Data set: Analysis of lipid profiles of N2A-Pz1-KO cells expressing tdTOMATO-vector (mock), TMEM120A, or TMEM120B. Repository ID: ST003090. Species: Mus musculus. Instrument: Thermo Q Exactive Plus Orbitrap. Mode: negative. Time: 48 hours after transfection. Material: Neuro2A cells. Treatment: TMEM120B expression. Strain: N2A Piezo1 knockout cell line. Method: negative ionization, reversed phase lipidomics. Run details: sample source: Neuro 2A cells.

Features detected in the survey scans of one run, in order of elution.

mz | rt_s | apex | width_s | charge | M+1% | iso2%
764.5468 | 865 | 4.3e4 | 7 | - | - | -
678.5411 | 866 | 2.7e5 | 14 | 1 | 27 | -
675.6675 | 866 | 1.7e5 | 11 | 1 | 51 | -
820.6461 | 866 | 1.4e5 | 17 | - | - | -
850.6488 | 866 | 1.4e5 | 12 | 1 | 27 | -
639.5205 | 866 | 1.2e5 | 15 | 1 | 48 | -
825.6050 | 866 | 1.1e5 | 11 | - | - | -
443.0663 | 866 | 6.8e4 | 37 | - | - | -
999.5731 | 866 | 6.4e4 | 8 | - | - | -
704.5120 | 866 | 6.2e4 | 8 | - | - | -
743.5965 | 866 | 5.3e4 | 6 | - | - | -
708.5813 | 866 | 4.3e4 | 6 | - | - | -
628.5440 | 866 | 3.0e5 | 11 | - | - | -
851.6169 | 867 | 1.2e5 | 11 | 1 | 55 | -
211.1340 | 867 | 6.1e4 | 78 | - | - | -
657.5693 | 867 | 5.1e4 | 8 | - | - | -
570.5211 | 867 | 4.7e4 | 7 | - | - | -
569.5526 | 867 | 4.7e4 | 9 | - | - | -
954.7012 | 867 | 1.2e5 | 16 | 1 | 33 | -
1129.5937 | 867 | 8.9e4 | 11 | - | - | -
821.6487 | 867 | 7.0e4 | 17 | - | - | -
690.5540 | 867 | 6.7e4 | 12 | - | - | -
663.5333 | 867 | 5.1e4 | 9 | - | - | -
956.6612 | 868 | 3.3e5 | 13 | 1 | 57 | -
629.5475 | 868 | 1.5e5 | 11 | - | - | -
878.6347 | 868 | 8.8e4 | 16 | - | - | -
431.3368 | 868 | 8.1e4 | 50 | - | - | -
715.6084 | 868 | 7.4e4 | 9 | - | - | -
925.6756 | 868 | 6.6e4 | 16 | - | - | -
814.5868 | 868 | 5.4e4 | 11 | - | - | -
431.3660 | 868 | 4.7e4 | 9 | - | - | -
860.5694 | 868 | 4.3e4 | 3 | - | - | -
934.7129 | 868 | 1.9e5 | 14 | - | - | -
940.6666 | 868 | 9.7e4 | 15 | 1 | 54 | -
501.4135 | 868 | 7.8e4 | 8 | - | - | -
592.5667 | 868 | 5.9e4 | 8 | - | - | -
839.6015 | 868 | 5.1e4 | 10 | - | - | -
289.0306 | 868 | 4.5e4 | 22 | - | - | -
852.6367 | 868 | 4.3e4 | 6 | - | - | -
936.6718 | 869 | 2.1e5 | 13 | 1 | 51 | -
477.3923 | 869 | 1.8e5 | 8 | 1 | 33 | -
1032.7594 | 869 | 1.2e5 | 11 | 1 | 64 | -
427.0537 | 869 | 6.4e4 | 29 | - | - | -
877.6321 | 869 | 2.3e5 | 13 | - | - | -
728.5772 | 869 | 2.2e5 | 16 | 1 | 35 | -
457.4068 | 869 | 1.8e5 | 10 | - | - | -
982.6764 | 869 | 1.7e5 | 11 | 1 | 48 | -
850.6139 | 869 | 1.7e5 | 12 | - | - | -
689.5374 | 869 | 1.2e5 | 15 | 1 | 44 | -
903.6473 | 869 | 9.2e4 | 12 | 1 | 44 | -
920.6773 | 869 | 7.0e4 | 11 | - | - | -
721.5441 | 869 | 5.7e4 | 4 | - | - | -
1130.5964 | 869 | 5.2e4 | 5 | - | - | -
468.2471 | 869 | 4.7e4 | 3 | - | - | -
671.5266 | 870 | 2.5e5 | 10 | 1 | 48 | -
953.6983 | 870 | 2.2e5 | 15 | - | - | -
227.0540 | 870 | 1.9e5 | 35 | - | - | -
933.7086 | 870 | 1.4e5 | 14 | - | - | -
630.5406 | 870 | 1.1e5 | 10 | 1 | 51 | -
924.6724 | 870 | 1.0e5 | 19 | - | - | -
636.5934 | 870 | 7.6e4 | 10 | - | - | -
456.4107 | 870 | 5.4e4 | 4 | - | - | -
738.5977 | 870 | 5.4e4 | 12 | - | - | -
496.4368 | 870 | 1.8e5 | 9 | 1 | 36 | -
689.5864 | 870 | 1.0e5 | 18 | - | - | -
903.6815 | 870 | 8.7e4 | 12 | - | - | -
270.2519 | 870 | 6.1e4 | 25 | - | - | -
366.2705 | 870 | 4.6e4 | 9 | - | - | -
744.5910 | 871 | 2.5e5 | 11 | 1 | 48 | -
654.5589 | 871 | 2.1e5 | 11 | - | - | -
747.7240 | 871 | 1.4e5 | 10 | 1 | 57 | -
603.4757 | 871 | 1.4e5 | 11 | 1 | 42 | 39
884.6779 | 871 | 1.2e5 | 15 | 1 | 61 | -
838.5982 | 871 | 1.0e5 | 11 | - | - | -
674.5029 | 871 | 9.2e4 | 11 | - | - | -
540.4628 | 871 | 9.1e4 | 9 | - | - | -
856.6919 | 871 | 7.9e4 | 15 | 1 | 53 | -
908.6772 | 871 | 7.7e4 | 13 | 1 | 75 | -
690.6053 | 871 | 7.0e4 | 12 | - | - | -
723.5788 | 871 | 6.2e4 | 11 | - | - | -
1011.7663 | 871 | 6.2e4 | 11 | - | - | -
664.5880 | 871 | 6.2e4 | 18 | - | - | -
583.5668 | 871 | 5.9e4 | 11 | - | - | -
785.6090 | 871 | 5.6e4 | 8 | - | - | -
477.4675 | 871 | 2.1e5 | 15 | 1 | 44 | -
737.5943 | 871 | 1.0e5 | 12 | - | - | -
699.5793 | 871 | 8.6e4 | 9 | - | - | -
463.4518 | 871 | 6.6e4 | 16 | - | - | -
312.2988 | 871 | 4.2e4 | 5 | - | - | -
665.5361 | 872 | 1.0e5 | 17 | - | - | -
770.6091 | 872 | 7.6e4 | 9 | - | - | -
670.5308 | 872 | 7.0e4 | 8 | - | - | -
958.6676 | 872 | 6.7e4 | 12 | - | - | -
232.9753 | 872 | 6.0e4 | 21 | - | - | -
885.5523 | 872 | 5.2e4 | 8 | - | - | -
503.4079 | 872 | 4.9e4 | 7 | - | - | -
719.7295 | 872 | 5.4e4 | 5 | - | - | -
951.6935 | 872 | 5.3e4 | 12 | - | - | -
866.5938 | 872 | 4.7e4 | 6 | - | - | -
680.5764 | 873 | 2.6e5 | 11 | - | - | -
766.6381 | 873 | 1.4e5 | 12 | - | - | -
447.4206 | 873 | 1.0e5 | 10 | - | - | -
696.5481 | 873 | 1.0e5 | 11 | - | - | -
880.6094 | 873 | 1.0e5 | 14 | 1 | 44 | -
962.6897 | 873 | 9.0e4 | 12 | 1 | 69 | -
657.5148 | 873 | 8.4e4 | 11 | - | - | -
598.5857 | 873 | 5.5e4 | 10 | - | - | -
233.1030 | 873 | 4.3e4 | 5 | - | - | -
644.5938 | 873 | 4.3e4 | 7 | - | - | -
782.6093 | 873 | 2.5e5 | 13 | - | - | -
823.6066 | 873 | 1.4e5 | 11 | - | - | -
1037.7811 | 873 | 8.1e4 | 8 | - | - | -
709.6017 | 873 | 7.3e4 | 9 | - | - | -
666.5393 | 873 | 5.9e4 | 15 | - | - | -
821.5679 | 873 | 4.8e4 | 7 | - | - | -
926.6876 | 874 | 3.0e5 | 15 | - | - | -
480.4864 | 874 | 1.9e5 | 13 | - | - | -
682.5850 | 874 | 1.7e5 | 9 | 1 | 41 | -
811.6214 | 874 | 8.9e4 | 15 | - | - | -
861.7004 | 874 | 7.2e4 | 10 | - | - | -
807.5893 | 874 | 6.2e4 | 9 | - | - | -
225.1496 | 874 | 4.9e4 | 17 | - | - | -
804.5805 | 874 | 4.8e4 | 7 | - | - | -
727.5525 | 874 | 2.9e5 | 9 | - | - | -
700.5181 | 874 | 1.3e5 | 10 | 1 | 32 | -
962.7849 | 874 | 1.0e5 | 9 | 1 | 54 | -
854.5931 | 874 | 6.6e4 | 12 | - | - | -
822.6031 | 875 | 2.7e5 | 12 | - | - | -
836.6697 | 875 | 2.6e5 | 13 | 1 | 23 | -
708.5988 | 875 | 2.0e5 | 10 | - | - | -
820.6074 | 875 | 1.2e5 | 3 | - | - | -
740.6207 | 875 | 1.0e5 | 10 | - | - | -
874.0823 | 875 | 8.9e4 | 12 | 1 | 61 | -
767.6412 | 875 | 8.7e4 | 10 | - | - | -
876.6292 | 875 | 8.2e4 | 16 | - | - | -
706.6269 | 875 | 2.5e5 | 10 | - | - | -
724.6467 | 875 | 7.2e4 | 10 | - | - | -
298.1562 | 875 | 4.8e4 | 8 | - | - | -
343.2851 | 875 | 4.5e4 | 12 | - | - | -
666.6039 | 876 | 3.1e5 | 15 | 1 | 54 | -
733.5958 | 876 | 2.0e5 | 11 | - | - | -
783.6126 | 876 | 1.4e5 | 12 | - | - | -
257.2398 | 876 | 1.0e5 | 18 | - | - | -
685.5426 | 876 | 8.8e4 | 10 | - | - | -
917.6685 | 876 | 6.5e4 | 12 | - | - | -
632.4916 | 876 | 6.1e4 | 8 | - | - | -
651.9122 | 876 | 5.6e4 | 10 | - | - | -
467.3029 | 876 | 5.4e4 | 6 | - | - | -
838.6390 | 876 | 4.4e4 | 4 | - | - | -
846.6623 | 877 | 3.1e5 | 19 | - | - | -
723.5595 | 877 | 2.4e5 | 11 | - | - | -
715.5528 | 877 | 2.2e5 | 11 | 1 | 50 | -
787.6112 | 877 | 1.8e5 | 10 | 1 | 51 | -
747.5590 | 877 | 1.5e5 | 8 | - | - | -
742.5713 | 877 | 1.2e5 | 11 | - | - | -
874.5846 | 877 | 9.1e4 | 10 | - | - | -
885.7090 | 877 | 9.1e4 | 12 | - | - | -
950.6904 | 877 | 8.1e4 | 16 | - | - | -
682.5614 | 877 | 6.9e4 | 11 | - | - | -
810.6171 | 877 | 6.7e4 | 13 | - | - | -
658.5068 | 877 | 5.6e4 | 4 | - | - | -
315.2539 | 877 | 5.5e4 | 19 | - | - | -
473.2824 | 877 | 4.7e4 | 6 | - | - | -
655.5072 | 877 | 2.8e5 | 11 | - | - | -
848.6201 | 877 | 2.2e5 | 12 | - | - | -
682.5278 | 877 | 2.1e5 | 12 | - | - | -
927.6913 | 877 | 1.8e5 | 13 | - | - | -
495.5053 | 877 | 9.0e4 | 11 | - | - | -
726.5330 | 877 | 7.9e4 | 9 | - | - | -
657.5027 | 877 | 7.5e4 | 10 | - | - | -
523.4515 | 877 | 5.1e4 | 8 | - | - | -
366.2705 | 877 | 4.9e4 | 7 | - | - | -
656.5105 | 878 | 2.8e5 | 12 | - | - | -
888.6726 | 878 | 1.5e5 | 18 | 1 | 53 | -
765.5698 | 878 | 1.5e5 | 8 | - | - | -
820.6073 | 878 | 1.1e5 | 6 | - | - | -
734.5981 | 878 | 5.5e4 | 9 | - | - | -
706.5276 | 879 | 2.1e5 | 10 | 1 | 42 | -
741.5681 | 879 | 2.0e5 | 10 | - | - | -
847.6658 | 879 | 1.7e5 | 14 | - | - | -
932.7210 | 879 | 9.3e4 | 7 | - | - | -
445.0632 | 879 | 4.6e4 | 3 | - | - | -
409.4049 | 879 | 3.2e5 | 11 | 1 | 32 | -
942.6821 | 879 | 2.4e5 | 10 | 1 | 54 | -
652.6077 | 879 | 1.6e5 | 11 | 1 | 43 | -
849.6245 | 879 | 1.5e5 | 12 | - | - | -
876.7175 | 879 | 1.5e5 | 10 | - | - | -
956.7170 | 879 | 1.4e5 | 11 | 1 | 39 | -
922.6926 | 879 | 1.3e5 | 12 | 1 | 68 | -
683.5312 | 879 | 1.1e5 | 9 | - | - | -
724.5629 | 879 | 1.1e5 | 10 | - | - | -
914.6875 | 879 | 1.0e5 | 15 | 1 | 58 | -
739.6104 | 879 | 9.5e4 | 12 | - | - | -
669.5785 | 879 | 9.1e4 | 9 | - | - | -
761.6186 | 879 | 8.1e4 | 12 | - | - | -
681.5049 | 879 | 7.5e4 | 7 | - | - | -
722.5630 | 879 | 6.4e4 | 11 | - | - | -
897.6807 | 879 | 6.3e4 | 12 | - | - | -
293.1792 | 879 | 5.7e4 | 17 | - | - | -
338.2392 | 879 | 4.8e4 | 14 | - | - | -
